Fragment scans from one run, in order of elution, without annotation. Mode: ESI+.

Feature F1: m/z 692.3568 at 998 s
215.1382 999
413.1671 527
431.1812 405
342.1305 230
471.2488 184
383.2273 179
414.1669 163
358.1596 143
360.1370 143
689.3292 120
230.1104 118
485.2851 94
332.1801 90
600.2886 90
243.1345 85
173.0928 81
241.0815 80
201.0863 76
359.1599 76
445.2624 76
313.0609 71
245.0812 69

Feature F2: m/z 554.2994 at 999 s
173.1288 999
201.1233 785
189.0868 687
166.0865 451
161.0916 433
270.1454 349
318.1444 341
267.1341 315
120.0807 235
288.1549 171
171.0772 168
202.1249 155
336.1541 139
230.1128 130
129.1013 123
136.0760 119
319.1441 104
143.0831 101
371.1932 99
249.1241 97
221.1297 94
174.1299 83

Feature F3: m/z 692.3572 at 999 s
215.1386 999
431.1768 434
413.1686 430
342.1264 387
360.1401 307
383.2309 241
358.1583 207
471.2433 201
432.1824 178
414.1701 174
689.3207 161
216.1440 157
259.0985 140
241.0832 125
387.1475 116
690.3282 114
279.1342 112
571.2650 112
600.2892 99
563.3380 93
159.0910 89
484.2810 89

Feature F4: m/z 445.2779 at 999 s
173.0921 999
173.1289 922
129.1035 638
201.1231 588
120.0809 576
201.0866 472
215.1394 398
229.1199 359
235.1065 349
175.0842 337
155.0822 313
187.1455 279
197.1269 273
187.1096 257
166.0874 245
200.1405 242
132.1037 239
174.1284 230
136.0761 211
245.1846 211
129.0654 190
214.1541 190

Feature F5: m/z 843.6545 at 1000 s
554.2756 999
486.8074 837
292.1046 783
401.2026 783
393.1689 702
709.7496 702
839.1281 702
839.7098 702
410.7256 675
559.1824 675
706.2370 675
839.3092 648
203.0787 621
573.8276 621
643.2501 621
689.3478 621
716.2792 621
831.5834 621
361.2284 594
385.2250 567
404.2923 567
416.2195 567

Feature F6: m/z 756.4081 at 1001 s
203.1028 999
204.1080 194
753.3672 123
215.1399 120
274.0870 117
213.1589 106
330.1701 103
216.1401 97
300.1525 97
229.1517 94
394.1629 86
181.1716 83
186.0665 77
184.1136 74
396.0954 74
146.0551 71
243.1365 71
272.3289 71
481.2722 71
515.2542 71
652.8915 71
188.1168 68

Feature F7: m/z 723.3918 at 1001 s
213.1604 999
185.1646 598
300.1923 156
214.1627 134
186.1667 108
201.1215 86
215.1392 58
229.1569 57
460.2408 51
357.2158 48
414.2437 47
301.1946 46
303.1377 43
120.0824 41
720.3926 41
437.0664 40
515.2886 40
610.3160 40
721.3809 40
393.1766 39
677.3527 38
691.0293 37

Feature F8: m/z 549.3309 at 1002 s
132.1026 999
245.1872 920
302.1370 686
215.1394 512
415.2189 474
427.2230 468
173.0945 376
303.1385 351
263.1384 332
416.2179 329
229.1538 297
243.1332 291
267.1380 262
136.0751 259
360.1611 243
246.1877 237
288.0810 228
201.1244 218
354.1682 218
247.0732 209
129.1027 205
404.2149 199

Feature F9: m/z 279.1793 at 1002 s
120.0815 999
103.0545 196
173.1283 138
121.0833 124
130.0671 89
170.0600 66
129.1030 64
128.1122 61
146.0623 61
157.0971 49
104.0580 47
121.0507 41
142.1009 41
179.0796 41
92.0584 40
133.0268 40
154.0599 40
225.0978 40
91.0545 37
108.0465 37
121.0676 37
160.0035 37

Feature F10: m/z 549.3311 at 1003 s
132.1014 999
302.1339 897
245.1868 602
415.2180 593
215.1381 524
173.0919 505
203.1387 412
187.0704 399
369.1767 362
509.3080 267
303.1363 250
243.1308 242
374.2307 233
527.3128 216
416.2170 207
387.2241 186
418.7175 181
201.1228 175
247.0775 166
414.2329 138
145.0958 130
159.0799 130

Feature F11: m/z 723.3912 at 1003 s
213.1607 999
185.1649 925
214.1612 191
300.1902 143
263.1412 134
186.1656 115
485.1502 115
723.3908 115
540.2982 110
357.2116 100
202.0797 93
258.1386 86
720.3640 86
720.4116 86
266.1665 74
579.2548 74
674.8608 74
286.1433 72
414.2387 72
675.5066 72
293.1247 69
462.1105 69

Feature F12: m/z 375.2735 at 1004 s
158.1171 999
157.1313 505
120.0807 487
116.1065 470
132.1028 411
171.1109 318
243.1342 311
166.0868 301
116.0705 259
215.1359 259
189.1239 221
231.1150 211
173.1278 194
263.1405 190
129.1025 180
259.1086 176
127.0764 162
103.0529 149
143.1194 145
242.1522 145
203.1366 142
197.1267 131

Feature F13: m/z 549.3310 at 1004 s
302.1335 999
132.1022 687
173.0922 561
303.1384 422
245.1847 384
203.1397 373
369.1746 339
416.2213 339
509.3087 337
187.0712 285
415.2205 268
318.1633 220
215.1388 218
263.1399 218
527.3176 158
528.3178 154
145.0983 149
387.2208 149
448.2440 147
246.1881 144
374.2278 141
120.0792 130

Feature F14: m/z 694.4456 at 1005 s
251.1492 999
379.2062 529
215.1393 459
563.3214 439
492.2918 435
223.1523 381
361.1990 280
229.1481 260
427.2498 194
159.0902 187
185.0925 183
203.1079 179
129.1019 171
426.2704 171
120.0799 167
173.1282 167
132.1003 163
280.1310 163
203.1345 159
230.1110 159
298.1394 159
171.1169 155

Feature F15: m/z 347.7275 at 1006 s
251.1494 999
223.1548 372
110.0714 363
132.1024 285
203.1398 167
120.0795 165
178.1328 131
233.1412 114
242.1537 110
268.1753 110
176.1088 103
147.1135 91
156.0797 89
344.1805 87
216.1398 85
130.0636 78
207.1136 78
133.1127 76
197.1291 76
224.1608 76
303.1668 76
186.1723 74

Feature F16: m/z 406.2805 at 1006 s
229.1545 999
401.2253 274
259.1085 212
367.2490 212
341.2533 205
183.1500 203
215.1397 199
129.1017 198
136.0766 189
245.1841 174
243.1290 169
120.0819 163
293.1597 152
371.2298 150
132.1027 136
118.0858 130
128.1075 123
258.1529 116
240.1340 114
205.1163 112
351.6988 111
279.1620 109

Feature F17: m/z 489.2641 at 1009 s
247.1110 999
215.1385 773
244.0913 264
229.1530 245
229.1174 205
248.1141 152
248.1364 142
243.1318 141
242.1490 139
245.1856 137
231.1136 136
245.0775 130
201.1229 120
182.0791 102
216.1432 100
312.1516 97
129.1030 96
264.0997 96
258.1240 93
197.1278 91
136.0757 88
133.0614 77

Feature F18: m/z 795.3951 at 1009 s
580.2775 999
384.1881 440
581.2789 371
515.2272 366
300.1355 362
463.2031 304
678.2926 238
516.2240 198
660.2858 180
187.1084 155
216.0971 155
169.0970 151
498.2096 146
497.2145 133
269.1241 122
582.2746 122
215.1171 113
471.2484 113
487.2357 113
295.1287 100
681.3353 98
282.1578 95

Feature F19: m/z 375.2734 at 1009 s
215.1387 999
158.1167 698
132.1021 628
197.1282 416
245.1862 268
116.0711 225
143.1170 191
120.0815 177
201.1214 175
116.1064 163
243.1334 160
216.1431 151
198.1306 127
102.0551 119
229.1143 110
231.1127 110
129.1019 107
171.1137 105
133.1056 89
115.0734 86
225.1227 81
127.0752 79

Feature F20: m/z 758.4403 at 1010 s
187.1078 999
288.1549 211
188.1105 101
401.2422 90
229.1546 36
289.1585 35
402.2435 35
215.1384 29
120.0815 25
589.2805 24
260.1592 23
116.0699 22
415.2325 22
665.8940 21
558.2920 21
274.0910 20
400.2474 20
665.3592 20
189.1092 19
243.1271 19
279.1677 19
326.2034 19

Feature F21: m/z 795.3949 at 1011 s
580.2778 999
300.1389 559
384.1872 443
581.2774 415
463.2012 403
215.1369 360
439.2266 357
169.0963 277
216.0953 261
515.2358 200
385.1896 163
412.1863 154
295.1137 141
132.1032 135
435.2030 135
229.1555 129
241.0854 129
281.1483 123
464.2044 117
516.2327 117
679.2857 114
243.1344 111

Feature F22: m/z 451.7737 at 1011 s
173.1290 999
201.1226 214
351.7006 117
174.1317 81
254.1610 68
293.1621 61
118.0859 60
128.1064 56
401.2286 55
352.2004 47
120.0806 46
279.1648 34
302.1684 34
342.6945 31
129.1034 30
136.0747 27
263.1434 26
202.1243 24
449.2429 23
402.2333 23
102.0556 23
281.1482 22

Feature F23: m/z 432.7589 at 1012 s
129.1019 999
175.0721 601
157.0616 432
203.0658 422
242.1867 309
120.0804 291
166.0867 282
245.1850 248
260.0872 229
187.0711 210
201.1234 180
393.2505 167
313.1494 166
131.0820 153
359.1552 153
215.1364 128
341.2534 124
173.1294 124
256.1636 106
300.1564 106
272.1234 98
331.1599 89

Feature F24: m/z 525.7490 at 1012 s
273.1344 999
301.1283 356
129.1023 302
130.0654 276
260.1975 237
159.0928 215
284.1023 206
132.1018 196
240.1355 170
229.1572 147
256.1056 145
199.0876 141
261.0913 123
217.1358 115
389.2395 115
203.0846 102
136.0762 100
142.0612 97
225.0662 96
201.1242 92
169.0760 90
171.1120 88

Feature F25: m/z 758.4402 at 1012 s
187.1084 999
288.1548 185
188.1114 128
289.1597 71
401.2411 71
229.1544 46
470.2326 40
215.1405 36
665.3525 36
431.2484 29
231.0940 28
518.2789 28
500.2899 27
755.2976 27
199.1063 26
326.2077 26
246.1404 25
402.2427 24
432.2256 24
558.8488 24
517.2840 23
558.8049 23

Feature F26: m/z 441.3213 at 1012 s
215.1390 999
229.1544 239
199.1805 156
169.1329 118
216.1420 111
197.1270 71
120.0808 58
200.1815 55
110.0715 53
211.1427 50
129.1028 49
187.1466 46
130.0667 41
219.1341 40
183.1495 36
227.1736 35
230.1552 35
201.0866 34
196.1488 33
128.1039 32
113.0717 32
155.0814 31

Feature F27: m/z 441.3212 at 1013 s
215.1390 999
199.1799 180
229.1541 159
120.0797 101
216.1421 98
187.1449 88
183.1480 78
197.1264 71
110.0716 63
129.1028 49
185.1633 43
128.1071 39
136.0732 39
243.1366 38
116.0706 34
230.1573 30
227.1017 26
326.1784 26
130.0624 26
157.1035 26
185.1303 26
200.1821 25

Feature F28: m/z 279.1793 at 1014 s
120.0810 999
103.0544 105
121.0845 101
119.0707 53
129.1043 53
131.0508 48
161.0944 44
118.0597 37
102.0504 36
164.1239 36
187.0142 36
199.0896 36
173.1306 33
190.0963 33
107.0461 32
129.0692 32
188.1469 32
110.0677 31
149.0572 31
171.0918 31
190.0771 31
233.0779 31

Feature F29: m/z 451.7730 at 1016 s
173.1286 999
201.1236 131
174.1317 86
120.0808 82
254.1599 74
189.0685 73
351.6970 70
401.2307 63
128.1078 62
293.1599 55
118.0854 53
352.1975 47
171.1119 39
302.1664 36
202.1260 32
143.1171 30
129.1017 28
263.1422 28
342.6943 28
279.1620 26
233.1614 23
274.1577 22

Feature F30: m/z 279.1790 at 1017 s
120.0808 999
103.0534 262
166.0865 135
121.0838 119
131.0473 111
107.0508 86
149.0563 70
170.0680 63
95.0607 55
144.0487 55
221.0568 55
201.1267 53
167.0778 49
224.0702 49
168.9860 47
58.9396 45
137.9770 45
140.0067 45
163.0864 45
172.0780 45
184.1038 45
117.0553 43

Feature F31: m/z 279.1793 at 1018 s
120.0817 999
166.0842 105
121.0846 101
103.0556 96
186.0883 57
118.0641 51
130.0650 51
126.9862 47
131.0468 47
93.0440 42
184.9104 39
118.0814 35
143.1053 35
110.0709 33
142.0324 33
156.0525 33
215.1436 30
107.0470 29
112.0993 29
147.0620 29
159.1172 29
185.0564 29

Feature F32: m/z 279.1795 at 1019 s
120.0812 999
103.0548 175
121.0853 144
149.0582 91
166.0846 74
107.0495 50
130.0650 41
116.0144 29
127.0131 29
136.0763 29
213.0550 29
218.0550 28
201.0553 27
214.0079 27
279.1761 27
111.0660 26
156.9977 26
177.0926 26
139.0462 25
169.1049 25
110.0751 23
120.1121 23

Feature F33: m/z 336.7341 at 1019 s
327.2150 999
299.2199 764
132.1034 577
197.1025 393
187.1436 390
214.1291 319
310.1822 316
188.0714 297
233.1527 290
326.2338 277
120.0818 239
157.1095 200
328.2174 197
205.0994 193
129.1029 187
197.1288 184
150.1130 180
215.1339 180
213.0869 177
169.1054 168
300.2217 161
282.1904 151

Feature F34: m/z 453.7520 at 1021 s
120.0810 999
233.1651 772
230.0774 703
328.0660 379
202.0820 374
173.1277 276
229.1541 276
189.0691 265
297.1918 224
417.2439 208
201.1217 197
136.0758 193
281.1136 183
184.0714 182
241.0321 182
451.2298 158
171.1119 149
213.0473 149
231.0816 149
121.0844 136
161.0756 133
343.1597 132

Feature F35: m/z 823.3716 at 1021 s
544.2245 999
409.1721 676
415.1824 631
391.1625 587
280.1282 579
187.0693 460
658.2691 435
286.1412 420
166.0865 409
316.1157 405
545.2296 360
595.2356 349
806.3194 342
526.2187 334
229.1187 305
387.1883 301
244.0923 286
410.1765 260
578.2151 260
431.1510 249
374.1365 245
357.1782 230

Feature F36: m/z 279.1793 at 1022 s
120.0809 999
130.0649 144
121.0834 137
103.0540 128
149.0632 124
116.0710 81
166.0857 65
186.0014 61
115.0548 57
112.1160 54
111.0639 49
57.9517 47
128.0571 47
177.0502 47
180.0708 47
233.1083 47
107.0499 45
132.0930 45
216.9963 43
118.0748 41
159.0879 41
195.0733 41

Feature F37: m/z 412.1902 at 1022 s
201.1236 999
120.0812 504
166.0864 435
187.0711 242
265.1012 220
132.1008 197
229.1192 191
286.1403 187
202.1261 167
187.1049 159
121.0853 151
298.1037 151
217.0960 145
235.1076 145
328.1320 145
229.1530 136
129.1035 118
156.1077 112
200.0710 104
241.0795 102
141.0631 98
324.1228 98

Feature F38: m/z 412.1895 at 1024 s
201.1241 999
120.0805 705
187.1071 414
166.0870 344
229.1180 326
132.1013 261
185.1240 241
298.1022 226
235.1081 215
102.0551 191
229.1529 188
121.0834 170
136.0749 170
227.0650 165
110.0709 159
265.0983 153
130.0854 144
182.0811 144
157.1347 129
202.1295 126
187.0722 123
217.0902 123

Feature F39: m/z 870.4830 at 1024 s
628.3276 999
398.1660 433
739.3589 381
359.2302 293
497.2305 268
229.1530 250
629.3333 216
399.1727 208
511.2514 205
641.3063 191
622.2838 157
360.2278 142
640.2833 137
630.3346 134
380.1564 131
740.3687 131
326.1736 128
187.1074 125
285.1536 122
611.3019 122
711.3677 117
217.1199 114

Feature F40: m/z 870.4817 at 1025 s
628.3280 999
629.3298 475
640.2880 423
398.1667 377
497.2402 321
739.3566 292
622.2849 209
359.2243 200
721.3536 184
243.1315 147
722.3442 145
229.1553 142
740.3650 140
437.1956 138
217.1172 135
630.3343 135
611.3071 133
416.2452 126
213.0863 122
632.3606 110
494.2371 106
342.1940 103

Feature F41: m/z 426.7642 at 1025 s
229.1534 999
225.0972 857
338.1819 635
316.1855 449
129.1027 354
118.0868 335
279.1278 273
211.1451 266
232.1273 262
120.0825 244
198.0737 219
173.1282 208
201.1213 200
251.1562 200
169.1011 197
298.1777 193
263.1400 179
132.1051 175
180.0994 175
297.1990 175
137.0793 168
162.0925 168

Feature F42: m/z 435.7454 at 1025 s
398.1675 999
132.1027 992
313.0594 738
215.1371 660
120.0808 619
265.1517 467
210.0214 464
287.1327 447
201.1236 440
243.1301 369
270.1057 359
197.1283 298
213.0893 295
129.1022 257
227.0222 244
279.1703 244
121.0833 237
386.1804 220
233.1501 210
216.1269 200
381.1555 196
229.1573 180

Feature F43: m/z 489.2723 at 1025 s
201.1235 999
197.1274 873
215.1379 754
120.0804 534
243.1334 496
132.1027 331
129.1023 297
242.1490 281
229.1170 271
102.0555 249
217.0808 213
263.1371 207
247.1277 201
101.0702 195
183.1148 195
159.0892 169
205.1191 159
198.1330 150
245.0756 150
187.1063 148
181.0620 146
225.1238 142

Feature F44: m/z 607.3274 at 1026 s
242.1499 999
205.0976 997
185.1281 990
201.0871 939
120.0804 789
361.2225 770
177.1024 661
157.1333 610
334.1397 597
219.0973 465
277.1176 407
389.2168 359
405.1766 249
249.1221 246
187.0708 242
362.2265 231
129.1008 201
244.0887 201
202.0883 188
326.1691 188
215.1391 184
229.1549 182

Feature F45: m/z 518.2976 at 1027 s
201.1225 999
229.1187 536
272.1608 518
286.1400 377
120.0806 357
159.0780 322
233.1494 315
129.1028 300
131.0806 300
215.1374 255
155.0813 206
302.1534 206
136.0760 203
187.1450 203
143.1177 196
133.0864 193
166.0868 193
188.0713 186
197.1252 186
260.1075 181
172.0706 174
240.1274 171

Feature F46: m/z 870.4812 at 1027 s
628.3291 999
739.3612 277
398.1682 237
497.2324 201
640.2877 191
622.2875 175
629.3318 171
279.1329 161
721.3470 128
215.1378 125
359.2262 120
623.2915 119
722.3671 114
611.3063 103
612.2921 100
630.3311 96
469.2442 90
740.3649 87
229.1591 84
399.1669 84
641.3014 74
380.1496 73

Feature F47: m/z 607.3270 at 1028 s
242.1497 999
185.1279 623
157.1335 485
177.1022 424
201.0866 382
205.0978 376
120.0814 372
334.1402 349
361.2220 317
219.0989 314
277.1178 269
366.1633 180
243.1513 155
215.1350 145
405.1763 127
206.1020 119
229.1180 113
490.2624 105
389.2138 102
518.2595 100
201.1232 99
362.2262 99

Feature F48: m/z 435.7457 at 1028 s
313.0596 999
201.1227 351
132.1014 319
120.0806 299
287.1309 289
398.1682 260
197.1280 255
210.0209 198
213.0875 189
279.1715 171
215.1364 160
186.0866 139
314.0645 135
356.1021 135
243.1064 129
129.1006 118
270.1065 117
187.1414 110
216.1437 98
209.0113 95
133.1041 89
231.1708 81

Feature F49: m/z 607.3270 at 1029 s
242.1504 999
185.1280 874
201.0865 762
205.0969 750
120.0814 679
157.1335 557
361.2231 549
334.1384 480
219.0978 467
277.1182 392
405.1766 318
215.1378 263
177.1023 254
389.2177 233
362.2260 210
249.1237 168
366.1657 161
229.1526 150
201.1264 148
243.1548 133
129.1028 132
318.1785 124

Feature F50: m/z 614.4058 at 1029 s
384.2257 999
313.1873 955
157.1339 452
200.1023 420
341.1790 413
185.1286 375
101.0709 311
370.2067 297
299.1721 273
132.1012 220
483.2932 193
385.2283 189
242.1500 187
120.0812 177
356.2267 165
129.1031 154
412.2565 154
202.1535 151
244.0928 149
387.2217 148
282.1431 138
254.1484 137

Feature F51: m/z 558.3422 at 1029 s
215.1375 999
243.1324 764
120.0801 752
132.1013 396
279.1702 332
229.1535 322
338.2043 320
225.1235 288
316.1198 261
332.1796 254
166.0852 252
244.1400 227
197.1292 208
344.1499 208
201.1226 200
187.1077 171
400.2544 166
411.2343 166
159.0922 156
172.0721 137
245.0751 134
216.1430 132

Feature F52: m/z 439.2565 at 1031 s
201.1231 999
215.1397 585
313.0599 473
229.1555 410
120.0814 339
211.1438 301
314.0621 284
210.0201 199
227.0212 197
260.1959 173
315.0612 173
101.0731 165
183.1487 165
202.1273 165
141.1016 156
147.1115 144
197.1270 140
199.1764 138
253.1199 136
183.1135 134
407.2635 134
132.1019 126

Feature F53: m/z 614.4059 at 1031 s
313.1866 999
384.2243 713
157.1340 562
387.2263 467
242.1515 434
185.1284 427
200.1034 417
129.1021 358
341.1819 342
299.1701 329
215.1386 319
244.0979 279
371.2083 260
229.1553 256
370.2077 246
373.1311 227
455.2903 227
185.0933 223
171.1119 207
120.0834 197
326.1680 197
132.1023 194

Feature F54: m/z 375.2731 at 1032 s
158.1178 999
116.1072 673
263.1389 414
116.0702 341
120.0809 341
115.0770 295
132.1034 253
197.1239 228
98.0961 146
167.0873 134
171.0572 125
133.1065 122
231.1126 116
113.0595 113
130.0673 110
183.1439 110
186.1489 107
264.1416 104
127.0769 97
159.1211 97
174.1491 91
117.0725 88

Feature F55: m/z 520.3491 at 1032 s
120.0804 999
133.0862 970
143.1178 676
129.1026 557
201.1248 546
177.1117 338
171.1130 274
215.1399 267
173.1276 259
260.0852 254
359.1523 225
166.0858 183
331.1592 183
102.0555 179
203.0661 179
195.0762 170
187.1426 168
188.0719 159
197.1253 153
243.1101 150
132.0780 135
187.1066 135

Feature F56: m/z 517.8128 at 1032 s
133.0856 999
143.1171 587
177.1107 542
503.3064 524
171.1130 367
120.0812 251
201.1230 233
215.1376 213
393.2469 202
102.0549 197
265.1610 191
243.1330 176
129.0998 159
201.0876 156
132.1007 154
166.0863 152
173.1288 149
229.1155 137
221.1361 132
504.3065 125
359.1555 120
283.1772 112

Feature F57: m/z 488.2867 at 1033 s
201.1233 999
242.1498 421
243.1336 344
197.1286 265
132.1016 184
101.0714 155
229.1192 108
202.1280 99
217.0814 81
156.1008 78
260.1601 67
245.0768 67
120.0814 64
244.1357 51
183.1133 50
215.1382 49
198.1299 46
199.0716 45
228.1358 45
136.0758 42
230.1202 38
141.1013 35

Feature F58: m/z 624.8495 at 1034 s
217.1372 999
245.1312 626
220.0913 458
350.1720 268
230.1156 210
229.1547 177
132.1017 171
231.1020 171
218.1386 168
215.1393 166
202.0853 160
333.1758 155
503.2681 144
243.1319 138
344.1871 132
358.1679 127
129.1025 121
229.1186 121
166.0858 119
227.1107 119
476.2266 119
458.2227 116

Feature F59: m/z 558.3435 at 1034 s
120.0805 999
129.1027 759
215.1390 646
243.1334 593
132.1029 432
201.1231 388
136.0750 380
229.1539 371
400.2539 345
197.1292 331
338.2039 327
166.0861 314
297.1552 292
130.0657 275
410.2398 270
116.0698 257
205.1137 257
318.1846 257
329.1841 253
173.1255 244
411.2391 244
244.1347 236

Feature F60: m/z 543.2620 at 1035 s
120.0810 999
249.1232 998
267.1339 756
166.0863 645
277.1186 483
229.1538 301
360.1555 226
201.1229 193
250.1272 187
227.1039 147
244.0905 135
186.0919 128
121.0840 116
102.0550 115
229.1151 114
213.0868 106
298.1402 106
129.1036 104
136.0749 104
378.1675 104
231.1003 101
132.1025 98

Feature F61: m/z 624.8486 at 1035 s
245.1304 999
217.1366 652
220.0925 507
215.1395 316
229.1518 316
120.0806 242
350.1735 238
458.2213 234
346.1782 226
166.0890 215
503.2676 215
199.1782 211
231.0949 203
229.1183 199
344.1751 199
396.1826 195
475.2219 187
175.0744 183
221.0954 180
280.1340 168
616.3199 168
173.1211 160

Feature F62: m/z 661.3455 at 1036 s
177.0865 999
343.1596 631
230.0777 616
363.1499 403
315.1645 395
428.2493 360
258.1065 314
434.1872 314
166.0860 302
215.1391 298
661.3478 290
229.1505 283
314.1630 240
132.1032 221
573.2924 217
658.3620 217
288.1115 205
532.2499 205
231.0813 194
383.1934 190
398.1692 186
184.0733 178

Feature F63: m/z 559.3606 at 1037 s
297.1562 999
315.1669 812
287.1711 476
228.1333 345
120.0803 338
171.1128 308
201.1249 301
159.0910 294
258.1435 291
298.1535 291
132.1007 289
400.2574 282
240.1321 270
382.2420 268
242.1489 266
173.1270 247
269.1593 238
245.1868 236
202.0843 229
197.1266 217
270.1439 210
129.1024 206

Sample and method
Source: Homo sapiens
Mass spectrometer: maXis
Study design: Sputum samples from people with cystic fibrosis are compared with samples from non-CF (healthy) individuals by LC-MS/MS on a maXis instrument. The design supports a comparison of disease groups.
Clinical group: cystic fibrosis
Material: sputum
Method: maXis instrument, HPLC
Title: CF sputum HPLC CF v non-CF maxis
Repository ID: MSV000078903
